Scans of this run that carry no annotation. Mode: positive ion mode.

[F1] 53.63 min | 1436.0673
**Dominant [above 70% of base peak]** 732.646, 731.673, 706.609
**Major [30-70%]** 730.630, 707.634
**Minor [10-30%]** 746.650, 745.659, 720.641, 708.639
**Trace [below 10%]** 1379.227, 1378.015, 915.763, 914.785, 913.753, 890.797, 889.716, 744.668, 733.658, 722.633, 721.655

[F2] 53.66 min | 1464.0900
**Dominant [above 70% of base peak]** 757.633, 707.623
**Major [30-70%]** 758.596, 756.639, 708.611, 706.587
**Minor [10-30%]** 771.730, 770.635, 721.651
**Trace [below 10%]** 1405.167, 1404.285, 944.792, 941.784, 940.706, 939.779, 891.765, 890.747, 889.799, 772.651, 733.736, 732.646, 731.664, 730.619, 722.717, 720.649

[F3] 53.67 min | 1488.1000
**Dominant [above 70% of base peak]** 782.661, 706.625
**Minor [10-30%]** 796.626, 757.717, 756.651, 744.686, 732.630, 731.659, 730.627, 720.677
**Trace [below 10%]** 1429.335, 965.754, 889.714, 783.589, 781.763, 780.677, 771.685, 770.704, 758.719, 746.699, 745.705, 707.553

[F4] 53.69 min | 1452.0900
**Dominant [above 70% of base peak]** 745.651, 707.643
**Major [30-70%]** 746.646, 744.637, 708.647, 706.625
**Minor [10-30%]** 760.685, 759.655, 721.685, 720.689
**Trace [below 10%]** 1393.197, 1392.273, 929.712, 928.831, 927.920, 890.798, 889.789, 758.710, 722.685

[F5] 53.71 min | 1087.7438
**Dominant [above 70% of base peak]** 1069.703
**Major [30-70%]** 1070.803, 600.687
**Minor [10-30%]** 1051.771, 1029.785, 1028.262, 975.978, 920.539, 827.792, 725.722, 721.658, 712.670, 704.815, 601.773, 575.865, 484.311
**Trace [below 10%]** 1014.050, 1011.723, 994.042, 971.180, 940.833, 856.717, 817.618, 706.520, 667.848, 478.407, 426.304, 389.683

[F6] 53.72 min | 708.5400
**Dominant [above 70% of base peak]** 184.074
**Minor [10-30%]** 186.078, 185.077

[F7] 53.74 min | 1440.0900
**Dominant [above 70% of base peak]** 733.644, 707.627
**Major [30-70%]** 734.652, 732.638, 708.622, 706.602
**Minor [10-30%]** 747.673, 721.579, 720.669
**Trace [below 10%]** 1381.223, 1380.211, 917.727, 916.748, 915.737, 890.822, 889.654, 748.712, 746.683, 731.790, 722.628, 709.719

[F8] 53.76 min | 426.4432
**Dominant [above 70% of base peak]** 408.420
**Trace [below 10%]** 396.420, 380.425

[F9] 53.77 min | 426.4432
**Dominant [above 70% of base peak]** 408.472
**Trace [below 10%]** 409.447

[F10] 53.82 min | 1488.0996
**Dominant [above 70% of base peak]** 783.652, 757.631, 756.619, 733.619, 732.589
**Major [30-70%]** 784.710, 782.653, 758.636, 734.646, 707.632, 706.599
**Minor [10-30%]** 1431.231, 797.671, 771.664, 770.731, 747.638, 746.680, 708.628
**Trace [below 10%]** 1430.273, 940.814, 916.753, 915.785, 796.746, 772.652, 748.683, 745.657, 721.617, 720.673

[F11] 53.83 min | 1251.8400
**Dominant [above 70% of base peak]** 1234.157, 1174.120, 730.700
**Major [30-70%]** 1232.079, 1193.236, 1116.353, 1058.540, 1040.132, 992.132, 917.903, 792.677, 775.595, 769.643, 767.698, 754.569, 693.642, 673.573, 611.483, 584.694, 377.839
**Minor [10-30%]** 1195.329, 980.074, 962.637, 816.293, 803.694, 698.984, 522.404, 425.500

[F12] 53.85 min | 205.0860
**Dominant [above 70% of base peak]** 188.165
**Major [30-70%]** 184.229, 184.067, 182.156, 164.042, 159.805, 135.116

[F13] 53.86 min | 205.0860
**Dominant [above 70% of base peak]** 187.228, 149.067
**Minor [10-30%]** 201.041, 188.219, 163.140, 135.076, 91.035
**Trace [below 10%]** 159.069, 137.128, 121.117, 93.978, 93.101

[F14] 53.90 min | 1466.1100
**Dominant [above 70% of base peak]** 733.616, 732.637
**Major [30-70%]** 734.617
**Minor [10-30%]** 747.620, 746.622
**Trace [below 10%]** 1407.183, 1406.118, 917.811, 916.742, 915.682, 760.756, 758.654, 757.666, 748.653, 708.680, 706.620

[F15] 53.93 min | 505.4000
**Dominant [above 70% of base peak]** 487.512, 448.446
**Major [30-70%]** 488.521
**Minor [10-30%]** 459.489, 432.013, 297.283, 283.288, 267.295, 266.329, 221.222
**Trace [below 10%]** 478.512, 469.488, 462.226, 460.760, 449.385, 447.438, 446.324, 445.490, 429.209, 426.286, 410.383, 385.404, 379.377, 349.365, 282.090, 277.317, 257.317, 184.125

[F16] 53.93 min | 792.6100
**Dominant [above 70% of base peak]** 184.073
**Minor [10-30%]** 609.486, 185.077, 146.982
**Trace [below 10%]** 759.451, 733.474, 698.629, 599.579, 587.511, 539.422, 456.491, 320.950, 259.208, 247.949, 221.219, 186.075, 130.029, 106.899

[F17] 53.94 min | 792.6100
**Dominant [above 70% of base peak]** 733.553
**Minor [10-30%]** 774.675, 651.742, 634.533, 616.399, 609.474, 607.666, 183.991
**Trace [below 10%]** 775.579, 758.692, 754.601, 734.654, 732.803, 707.639, 706.666, 694.627, 633.576, 632.589, 606.647, 605.672, 604.743, 593.857, 537.731, 522.580, 509.402, 493.459, 478.467, 185.000

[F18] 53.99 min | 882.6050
**Dominant [above 70% of base peak]** 865.025
**Major [30-70%]** 865.657, 850.716, 824.880, 807.956, 806.594, 796.934, 762.795, 697.857, 679.745, 446.437
**Minor [10-30%]** 878.845, 858.973, 829.667, 822.836, 767.664, 757.659, 674.841, 641.942, 630.770, 612.579, 605.628, 589.579, 572.525, 552.220, 495.216, 297.118, 279.979

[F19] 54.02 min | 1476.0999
**Dominant [above 70% of base peak]** 744.599, 732.637
**Major [30-70%]** 745.619, 733.648
**Minor [10-30%]** 770.687, 758.644, 746.615, 706.712
**Trace [below 10%]** 1418.285, 1417.173, 954.826, 928.686, 927.680, 916.827, 915.684, 771.608, 759.626, 747.736, 720.681, 707.630

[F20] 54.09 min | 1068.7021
**Dominant [above 70% of base peak]** 1050.840
**Minor [10-30%]** 694.487, 692.512, 564.744
**Trace [below 10%]** 1051.755, 907.062, 888.768, 744.819, 693.603, 582.591, 547.146

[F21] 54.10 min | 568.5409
**Dominant [above 70% of base peak]** 551.585, 510.516
**Major [30-70%]** 550.555
**Minor [10-30%]** 549.637, 533.638, 523.644, 512.397, 509.510, 508.574, 312.383, 265.291
**Trace [below 10%]** 560.838, 540.655, 536.678, 524.528, 522.737, 521.997, 494.477, 492.529, 490.013, 456.246, 436.677, 427.487, 356.432, 341.246, 301.299, 193.214, 171.053

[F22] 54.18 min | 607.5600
**Dominant [above 70% of base peak]** 266.259, 265.259
**Major [30-70%]** 267.231
**Minor [10-30%]** 589.525, 551.513, 533.607, 532.627, 323.261, 321.266, 269.308, 268.264, 249.228, 248.270, 247.251
**Trace [below 10%]** 550.761, 250.265, 195.143, 167.132, 164.126, 163.185, 152.149, 151.155, 149.081, 135.105

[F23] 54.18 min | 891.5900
**Dominant [above 70% of base peak]** 760.678, 631.735
**Major [30-70%]** 759.891, 630.926
**Minor [10-30%]** 874.753, 873.757, 833.791, 732.700, 629.825, 606.525, 567.606
**Trace [below 10%]** 855.800, 832.838, 815.170, 761.583, 755.526, 746.579, 734.762, 624.484, 620.814, 597.709, 580.761, 548.295, 505.233, 478.396, 445.417, 255.033, 222.256

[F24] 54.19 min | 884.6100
**Dominant [above 70% of base peak]** 866.714
**Major [30-70%]** 826.667, 542.584
**Minor [10-30%]** 875.754, 852.797, 851.712, 848.870, 842.548, 838.637, 837.917, 824.787, 794.657, 778.770, 752.617, 743.735, 714.564, 685.084, 634.401, 624.519, 622.668, 591.758, 589.479, 579.694, 337.268, 324.154, 256.144, 255.212, 227.028

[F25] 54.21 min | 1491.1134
**Dominant [above 70% of base peak]** 760.665, 759.658, 733.682, 732.672
**Major [30-70%]** 758.712, 734.684
**Minor [10-30%]** 773.708, 772.697, 757.828, 747.734, 746.822
**Trace [below 10%]** 1433.280, 1432.264, 943.780, 942.831, 941.722, 916.765, 915.876, 818.799, 786.723, 774.788, 761.537, 756.689, 748.723, 736.811, 735.709, 706.886, 705.627

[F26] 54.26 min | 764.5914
**Dominant [above 70% of base peak]** 623.583
**Major [30-70%]** 706.612
**Minor [10-30%]** 746.572, 579.591, 183.997
**Trace [below 10%]** 730.513, 705.571, 578.851, 577.587

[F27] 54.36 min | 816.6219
**Dominant [above 70% of base peak]** 631.663
**Minor [10-30%]** 630.639, 629.688, 184.077
**Trace [below 10%]** 799.758, 798.796, 758.779, 185.050

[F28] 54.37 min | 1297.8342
**Dominant [above 70% of base peak]** 1280.308, 1132.112, 1006.985
**Major [30-70%]** 1253.668, 1150.879, 1137.868, 1128.262, 1064.617, 1056.038, 979.701, 744.883, 733.549, 731.619, 682.924, 657.649, 562.600, 433.368, 314.351
**Minor [10-30%]** 1263.742, 1245.994, 978.908, 911.274, 888.072, 795.665, 754.559, 732.688, 581.621, 373.018

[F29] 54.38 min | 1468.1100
**Dominant [above 70% of base peak]** 184.074
**Minor [10-30%]** 186.078, 185.077
**Trace [below 10%]** 734.561, 125.000

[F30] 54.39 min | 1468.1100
**Dominant [above 70% of base peak]** 734.659, 733.668
**Major [30-70%]** 735.657, 732.705
**Minor [10-30%]** 748.664, 747.691, 736.652
**Trace [below 10%]** 1409.190, 1408.234, 918.726, 917.784, 916.742, 760.733, 750.738, 749.678, 746.663

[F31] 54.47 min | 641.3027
**Dominant [above 70% of base peak]** 624.226
**Major [30-70%]** 267.245
**Minor [10-30%]** 340.009
**Trace [below 10%]** 624.944, 622.945, 622.092, 249.225

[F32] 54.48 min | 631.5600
**Dominant [above 70% of base peak]** 342.296
**Major [30-70%]** 343.281, 341.326
**Trace [below 10%]** 349.322, 346.301, 293.302, 273.303, 272.279, 271.229, 265.261

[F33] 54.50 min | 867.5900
**Dominant [above 70% of base peak]** 736.738
**Major [30-70%]** 735.615, 682.698
**Minor [10-30%]** 850.774, 849.625, 734.750, 607.697
**Trace [below 10%]** 831.699, 813.788, 808.747, 807.768, 806.099, 803.834, 789.703, 782.826, 780.678, 749.723, 737.499, 733.692, 675.111, 650.407, 646.837, 639.570, 612.592, 524.487, 505.439, 399.284, 208.952

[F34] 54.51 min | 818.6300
**Dominant [above 70% of base peak]** 633.756
**Major [30-70%]** 800.799, 732.696, 184.210
**Minor [10-30%]** 801.702, 784.365, 760.783, 759.741, 758.741, 733.688, 632.700, 631.789, 606.718, 562.500
**Trace [below 10%]** 809.797, 707.571, 699.555, 688.688, 660.753, 659.705, 649.878, 634.497, 623.537, 605.872, 518.359, 517.517, 340.153, 185.192

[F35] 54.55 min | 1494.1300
**Dominant [above 70% of base peak]** 760.675, 759.697, 734.672, 733.684
**Major [30-70%]** 761.685, 758.702, 735.668, 732.665
**Minor [10-30%]** 1434.227, 774.691, 773.718, 762.676, 748.700, 747.697, 736.677
**Trace [below 10%]** 1435.257, 944.759, 943.761, 942.769, 918.761, 917.727, 916.730, 915.803, 776.728, 775.687, 772.690, 749.787, 746.675

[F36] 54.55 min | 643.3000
**Dominant [above 70% of base peak]** 626.330
**Major [30-70%]** 267.244
**Minor [10-30%]** 625.505, 341.994, 269.208, 268.236
**Trace [below 10%]** 624.099, 359.401, 341.082, 340.054

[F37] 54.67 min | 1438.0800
**Dominant [above 70% of base peak]** 732.643, 706.616
**Minor [10-30%]** 916.720, 915.712, 746.640, 733.640, 720.637, 705.709
**Trace [below 10%]** 1379.285, 917.767, 889.793, 747.796, 734.666, 704.725

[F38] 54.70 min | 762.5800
**Dominant [above 70% of base peak]** 184.074
**Minor [10-30%]** 186.078, 185.077
**Trace [below 10%]** 187.081, 125.000

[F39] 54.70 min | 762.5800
**Dominant [above 70% of base peak]** 577.589, 184.053
**Minor [10-30%]** 186.095, 185.050
**Trace [below 10%]** 744.711, 621.785, 578.315, 187.065

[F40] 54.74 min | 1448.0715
**Dominant [above 70% of base peak]** 758.617, 716.652
**Major [30-70%]** 732.637, 690.529
**Minor [10-30%]** 1389.215, 941.763, 746.655, 734.631, 733.690, 730.583, 715.997
**Trace [below 10%]** 1348.132, 928.867, 917.056, 914.813, 899.896, 873.737, 812.622, 781.531, 772.580, 759.773, 747.290, 742.521, 729.054, 714.723, 704.676, 688.622, 497.835

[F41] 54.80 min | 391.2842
**Dominant [above 70% of base peak]** 279.160, 149.008
**Minor [10-30%]** 261.151, 167.021, 113.107
**Trace [below 10%]** 373.365

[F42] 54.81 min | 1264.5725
**Dominant [above 70% of base peak]** 1062.037, 1032.028, 974.000, 506.527
**Major [30-70%]** 1249.295, 1219.145, 1188.962, 1102.625, 1081.391, 1006.626, 900.114, 872.902, 758.615, 732.789, 665.349, 660.581, 557.882
**Minor [10-30%]** 1257.042, 1247.797, 1167.497, 1162.498, 1107.825, 1014.029, 772.730, 765.622, 690.474, 545.451, 243.123

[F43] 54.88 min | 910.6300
**Dominant [above 70% of base peak]** 651.693
**Major [30-70%]** 283.064
**Minor [10-30%]** 893.310, 892.452, 630.006, 605.687, 585.758
**Trace [below 10%]** 901.770, 894.140, 878.805, 875.800, 864.457, 793.940, 779.777, 775.755, 769.386, 756.750, 751.516, 748.629, 707.663, 669.624, 657.902, 650.697, 586.763, 533.531, 448.669, 431.071, 308.251

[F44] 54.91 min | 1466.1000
**Dominant [above 70% of base peak]** 733.666, 732.643
**Major [30-70%]** 734.650
**Minor [10-30%]** 759.692, 747.679, 707.663
**Trace [below 10%]** 1407.221, 1406.312, 917.807, 916.773, 915.837, 773.760, 760.765, 758.634, 748.765, 746.696, 708.669, 706.652

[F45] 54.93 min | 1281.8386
**Dominant [above 70% of base peak]** 758.784
**Minor [10-30%]** 1238.353, 990.688, 759.637
**Trace [below 10%]** 1264.975, 1264.044, 1255.555, 1222.143, 1187.743, 1120.983, 1118.121, 1056.191, 972.920, 971.220, 892.092, 876.856, 842.465, 828.991, 827.524, 813.476, 773.056, 760.653, 732.802, 683.395, 615.121, 603.528, 522.687, 312.092

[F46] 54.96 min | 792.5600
**Dominant [above 70% of base peak]** 607.616
**Minor [10-30%]** 606.642, 605.641
**Trace [below 10%]** 184.074

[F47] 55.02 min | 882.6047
**Dominant [above 70% of base peak]** 308.148
**Major [30-70%]** 864.867, 822.559, 520.477
**Minor [10-30%]** 866.052, 864.167, 824.885, 628.399, 504.538
**Trace [below 10%]** 850.822, 823.480, 806.749, 795.792, 773.121, 767.872, 762.599, 642.123, 616.618, 606.263, 605.581, 603.756, 575.550, 494.394, 451.407, 420.394, 295.131, 251.315, 223.277

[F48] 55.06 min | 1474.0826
**Dominant [above 70% of base peak]** 758.657
**Major [30-70%]** 716.680
**Minor [10-30%]** 759.718, 742.771, 732.720, 730.777, 715.774, 714.752
**Trace [below 10%]** 1443.018, 1415.275, 953.936, 941.724, 899.927, 869.802, 843.859, 774.844, 772.716, 760.745, 756.422, 746.867, 729.799

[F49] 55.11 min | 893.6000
**Dominant [above 70% of base peak]** 762.767
**Major [30-70%]** 761.823
**Minor [10-30%]** 875.774, 760.847, 633.722
**Trace [below 10%]** 876.495, 869.314, 865.153, 857.683, 850.417, 835.742, 834.651, 808.368, 796.282, 778.637, 759.633, 734.582, 632.715, 631.699, 608.559, 604.794, 603.564, 585.344, 583.531, 565.563, 549.625, 489.549, 367.430

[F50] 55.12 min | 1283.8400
**Dominant [above 70% of base peak]** 758.649, 732.669
**Major [30-70%]** 760.552, 759.735
**Minor [10-30%]** 1266.102, 993.219, 733.821, 507.295
**Trace [below 10%]** 1224.948, 1200.330, 1194.895, 1143.254, 1140.391, 1079.986, 1061.487, 952.484, 935.695, 806.338, 770.236, 737.556, 684.799, 558.799, 552.860, 534.993, 531.088, 525.464, 450.390, 328.035

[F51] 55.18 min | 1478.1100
**Dominant [above 70% of base peak]** 758.662, 720.669
**Minor [10-30%]** 772.700, 734.704
**Trace [below 10%]** 1419.199, 941.732, 903.726, 760.668, 759.610, 746.707, 745.688, 744.806, 733.769, 732.743, 719.786, 718.759

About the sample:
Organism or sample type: Homo sapiens
Acquired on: LTQ Orbitrap Velos
Material: primary human airway epithelial cells
Treatment: icMERS-CoV infection
Extract: MPLEx chloroform/methanol, lipid phase
Method: lipidomics, positive mode, LC-MS/MS, LTQ Orbitrap Velos
Time: 48 h
Dataset: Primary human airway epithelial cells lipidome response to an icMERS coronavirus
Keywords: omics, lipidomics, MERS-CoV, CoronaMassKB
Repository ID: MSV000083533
